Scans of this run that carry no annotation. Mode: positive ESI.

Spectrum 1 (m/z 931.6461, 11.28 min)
931.1314 / 3
931.5442 / 2
931.6449 / 100

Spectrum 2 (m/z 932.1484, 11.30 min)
123.0406 / 3
893.9808 / 2
932.1454 / 100

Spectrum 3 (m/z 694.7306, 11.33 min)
117.0934 / 7
123.0420 / 5
137.0582 / 5
165.0511 / 5
190.9013 / 7
197.0768 / 7
211.0940 / 5
217.1037 / 4
295.1554 / 5
307.1573 / 5
311.1439 / 5
349.2030 / 4
409.2049 / 4
691.4914 / 8
692.4636 / 7
694.7279 / 100

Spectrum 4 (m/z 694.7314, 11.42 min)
123.0417 / 5
163.0744 / 5
173.1548 / 7
179.0699 / 5
181.0817 / 10
190.9005 / 5
203.1080 / 6
209.0798 / 9
216.9204 / 6
223.0970 / 11
267.1253 / 7
271.1174 / 6
275.1630 / 5
341.1613 / 5
409.2699 / 5
691.4446 / 5
691.5004 / 12
692.4962 / 9
694.7327 / 100

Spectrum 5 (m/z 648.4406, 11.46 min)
123.0414 / 2
137.0573 / 3
179.0699 / 2
181.0858 / 3
193.0864 / 2
196.8647 / 2
231.0521 / 2
247.0939 / 2
255.1149 / 2
267.1282 / 2
363.1776 / 2
645.5369 / 2
646.4086 / 2
648.4400 / 100

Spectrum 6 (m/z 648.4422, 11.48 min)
123.0445 / 3
137.0564 / 1
197.0780 / 1
307.1526 / 1
309.1319 / 2
321.1687 / 1
353.1914 / 1
389.2628 / 1
473.3898 / 1
645.4994 / 2
646.5767 / 1
648.4415 / 100

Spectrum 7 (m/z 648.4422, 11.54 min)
80.9486 / 1
123.0435 / 1
137.0614 / 1
193.0862 / 1
197.0795 / 1
209.0831 / 1
211.0933 / 1
217.1071 / 1
223.0957 / 1
237.1085 / 1
251.1237 / 1
315.1915 / 1
329.1634 / 1
375.2543 / 1
389.2594 / 1
393.1914 / 1
447.2901 / 1
467.3108 / 1
467.8176 / 1
483.2676 / 1
505.3406 / 1
574.8850 / 1
645.5000 / 1
646.4753 / 1
646.5507 / 1
648.4409 / 100

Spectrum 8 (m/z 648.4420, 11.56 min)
117.0887 / 1
123.0387 / 1
173.0929 / 1
195.1017 / 1
209.0766 / 1
237.1099 / 1
251.1250 / 1
301.0989 / 1
313.2099 / 1
371.2405 / 1
438.2821 / 1
467.3099 / 1
505.3361 / 1
563.3933 / 1
621.4125 / 1
646.3367 / 1
648.4421 / 100

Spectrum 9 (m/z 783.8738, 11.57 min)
181.0909 / 3
205.0450 / 3
221.1157 / 3
283.1113 / 3
309.1341 / 3
467.2387 / 3
780.5242 / 4
781.1898 / 4
782.0345 / 6
782.2820 / 4
782.3269 / 3
783.8745 / 100

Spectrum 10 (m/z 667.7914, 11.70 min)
107.9660 / 5
123.0424 / 3
178.0971 / 3
181.0841 / 5
193.0844 / 3
209.0810 / 4
251.1259 / 3
311.1389 / 4
311.2959 / 8
648.1086 / 3
648.4403 / 6
664.4617 / 6
665.3239 / 4
665.4218 / 5
667.7872 / 100

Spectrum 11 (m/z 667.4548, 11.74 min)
161.0169 / 3
209.0793 / 2
251.1223 / 2
293.1331 / 2
295.1513 / 2
311.2919 / 6
339.1410 / 2
365.1602 / 3
648.4486 / 2
665.3031 / 2
665.3766 / 3
665.4418 / 3
665.5580 / 2
667.4557 / 100

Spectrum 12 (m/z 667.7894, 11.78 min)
123.0415 / 1
175.1314 / 1
197.0743 / 1
209.0782 / 1
255.1196 / 1
307.1480 / 1
309.1608 / 1
311.2944 / 4
467.8160 / 1
607.4259 / 1
665.3804 / 1
665.4609 / 1
665.5607 / 2
667.7888 / 100

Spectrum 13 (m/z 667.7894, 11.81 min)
193.0840 / 1
209.0776 / 1
253.1050 / 1
311.2945 / 2
313.2014 / 1
329.1554 / 1
380.2545 / 1
409.2639 / 1
445.2880 / 1
467.3097 / 1
611.6627 / 1
621.4205 / 1
665.4433 / 1
667.7885 / 100

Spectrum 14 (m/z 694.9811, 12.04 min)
387.2605 / 5
559.5211 / 38
560.5204 / 12
692.5023 / 7
693.4703 / 13
694.9790 / 100

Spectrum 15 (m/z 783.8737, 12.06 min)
121.0617 / 2
211.0878 / 2
407.1686 / 2
559.5204 / 5
560.5203 / 2
583.8964 / 2
780.2853 / 2
780.5236 / 3
781.5251 / 2
781.7402 / 3
782.2897 / 3
783.8721 / 100

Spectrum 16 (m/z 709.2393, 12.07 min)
158.9620 / 6
181.0819 / 8
237.1111 / 6
277.1413 / 5
351.1753 / 8
559.5151 / 8
686.8035 / 10
687.1357 / 39
687.4687 / 21
687.8052 / 10
694.7448 / 10
694.9838 / 6
706.1332 / 8
706.5227 / 6
707.1671 / 8
707.4250 / 5
707.4910 / 23
709.2404 / 100

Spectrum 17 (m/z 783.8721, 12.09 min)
123.0422 / 4
477.1635 / 3
559.5159 / 8
782.0355 / 4
782.1904 / 3
782.2794 / 3
783.8704 / 100

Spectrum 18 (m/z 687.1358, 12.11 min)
559.5245 / 2
685.4359 / 36
687.1357 / 100

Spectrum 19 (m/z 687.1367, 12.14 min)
559.5256 / 2
685.4370 / 32
687.1362 / 100

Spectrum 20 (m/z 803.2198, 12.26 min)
158.9635 / 9
181.0822 / 10
195.0985 / 8
226.9523 / 6
237.1155 / 6
283.1196 / 6
783.5270 / 6
783.8741 / 8
784.5264 / 5
803.2183 / 100

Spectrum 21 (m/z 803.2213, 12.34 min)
200.9511 / 5
226.9498 / 6
320.8734 / 5
783.5320 / 7
783.8695 / 11
800.4873 / 5
803.2211 / 100

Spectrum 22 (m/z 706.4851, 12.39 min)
138.0700 / 2
181.0860 / 2
184.8895 / 2
193.0822 / 2
216.9233 / 2
226.9493 / 2
295.1176 / 2
327.1393 / 2
351.2241 / 2
554.3831 / 4
686.8028 / 5
687.1423 / 4
687.4697 / 4
694.7325 / 2
703.2198 / 3
703.4822 / 2
706.4837 / 100

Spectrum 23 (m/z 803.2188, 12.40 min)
158.9640 / 5
197.0774 / 4
223.0921 / 7
226.9541 / 9
255.1172 / 4
803.2209 / 100

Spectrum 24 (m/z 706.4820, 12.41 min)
123.0418 / 2
137.0569 / 2
158.9628 / 2
195.0997 / 1
197.0770 / 2
217.0455 / 2
233.1739 / 2
235.1287 / 2
243.1804 / 1
251.0866 / 2
255.1270 / 1
272.2019 / 2
347.2830 / 2
403.2246 / 1
526.3828 / 1
607.3891 / 2
680.4708 / 2
686.7886 / 2
687.4688 / 3
703.2043 / 1
703.4668 / 2
703.5235 / 1
703.7285 / 2
704.4775 / 1
706.4848 / 100

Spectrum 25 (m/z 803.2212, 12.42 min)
211.0946 / 3
387.1873 / 3
799.4803 / 3
803.2200 / 100

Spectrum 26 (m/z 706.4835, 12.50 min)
200.9529 / 1
211.0900 / 1
237.1091 / 1
307.1444 / 1
467.3006 / 1
467.8085 / 1
679.4514 / 1
706.4844 / 100

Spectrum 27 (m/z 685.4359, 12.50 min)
226.9475 / 8
237.1092 / 5
253.1402 / 6
269.1347 / 5
311.1512 / 5
317.1632 / 6
325.1562 / 6
335.1861 / 5
434.3075 / 5
683.4403 / 6
685.4354 / 100

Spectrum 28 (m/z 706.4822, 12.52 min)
179.0688 / 1
195.0993 / 1
197.0774 / 1
209.0760 / 1
215.1387 / 1
313.1995 / 1
369.1934 / 1
438.2964 / 1
505.3279 / 1
648.4354 / 1
703.2275 / 1
703.4764 / 2
703.5455 / 1
704.5760 / 1
704.8541 / 1
706.4835 / 100

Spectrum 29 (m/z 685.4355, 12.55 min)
123.0416 / 8
197.0773 / 7
205.0401 / 5
226.9505 / 10
235.1333 / 5
255.1208 / 6
261.0714 / 5
683.3486 / 5
683.4374 / 11
685.4391 / 100

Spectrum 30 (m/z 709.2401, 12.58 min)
706.1483 / 86
706.4837 / 100
706.8184 / 78
707.1526 / 39
707.4858 / 16
709.2394 / 19

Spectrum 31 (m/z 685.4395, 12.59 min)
90.9756 / 5
135.0757 / 7
158.9647 / 6
175.0320 / 7
197.0769 / 5
209.0813 / 6
226.9536 / 5
235.1234 / 6
239.1222 / 6
267.1214 / 6
371.1658 / 5
683.3549 / 7
683.4210 / 9
683.4779 / 6
683.5668 / 10
683.6323 / 11
685.4360 / 100

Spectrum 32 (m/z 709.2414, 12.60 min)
706.1484 / 85
706.4830 / 100
706.8173 / 82
707.1500 / 32
707.4869 / 12
709.2382 / 19

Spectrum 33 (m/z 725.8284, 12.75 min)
90.9759 / 4
158.9632 / 5
195.1001 / 4
226.9521 / 4
341.1192 / 3
685.4366 / 35
686.4433 / 20
687.4451 / 5
706.1501 / 9
706.4820 / 8
706.8206 / 6
707.1400 / 4
708.9796 / 5
709.2430 / 8
709.4862 / 5
709.7389 / 6
723.4453 / 4
723.4968 / 5
725.8315 / 100

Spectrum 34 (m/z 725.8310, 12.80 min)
137.0596 / 2
226.9522 / 4
311.1476 / 2
383.1903 / 2
685.4362 / 15
686.4408 / 11
687.4409 / 2
706.4890 / 3
708.9830 / 3
709.2336 / 4
709.4863 / 6
723.2450 / 2
723.3261 / 2
723.5062 / 3
725.8315 / 100

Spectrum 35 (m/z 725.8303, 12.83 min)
123.0421 / 3
163.0008 / 2
175.0376 / 2
181.0812 / 1
205.0446 / 2
226.9513 / 2
237.1100 / 2
251.1265 / 2
255.0571 / 2
367.1804 / 2
467.3097 / 2
496.3352 / 2
685.4330 / 13
686.4396 / 6
706.1471 / 3
708.9792 / 2
709.2310 / 2
709.5131 / 3
709.7396 / 2
709.9851 / 3
721.8287 / 1
722.4921 / 2
723.2523 / 2
723.3105 / 2
723.4980 / 2
723.7557 / 2
725.8303 / 100

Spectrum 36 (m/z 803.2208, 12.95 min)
158.9603 / 6
181.0757 / 6
434.2192 / 5
469.2569 / 5
756.9931 / 5
801.3812 / 7
803.2169 / 100

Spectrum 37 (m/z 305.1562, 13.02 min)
167.9910 / 12
247.0924 / 5
303.1422 / 23
305.1558 / 100

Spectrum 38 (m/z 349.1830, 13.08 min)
175.0762 / 4
209.0776 / 4
291.1236 / 6
293.1402 / 8
347.1673 / 18
349.1829 / 100

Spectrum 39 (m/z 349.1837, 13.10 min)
80.9487 / 8
123.0398 / 7
293.1382 / 6
347.1722 / 14
349.1833 / 100

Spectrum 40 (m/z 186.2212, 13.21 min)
98.9612 / 22
99.9687 / 6
100.9566 / 13
114.9557 / 11
115.9626 / 7
116.9717 / 100
117.9785 / 17
118.9667 / 40
126.9675 / 50
128.9632 / 19
132.9657 / 4
148.9625 / 16
150.9543 / 5

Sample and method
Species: Homo sapiens
Instrument: maXis
Study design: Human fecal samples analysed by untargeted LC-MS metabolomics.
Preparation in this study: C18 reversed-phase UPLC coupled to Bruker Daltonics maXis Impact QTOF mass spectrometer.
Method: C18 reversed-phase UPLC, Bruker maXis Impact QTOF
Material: feces
Data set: ONR - Human- QTOF
Keywords: human, fecal
Accession: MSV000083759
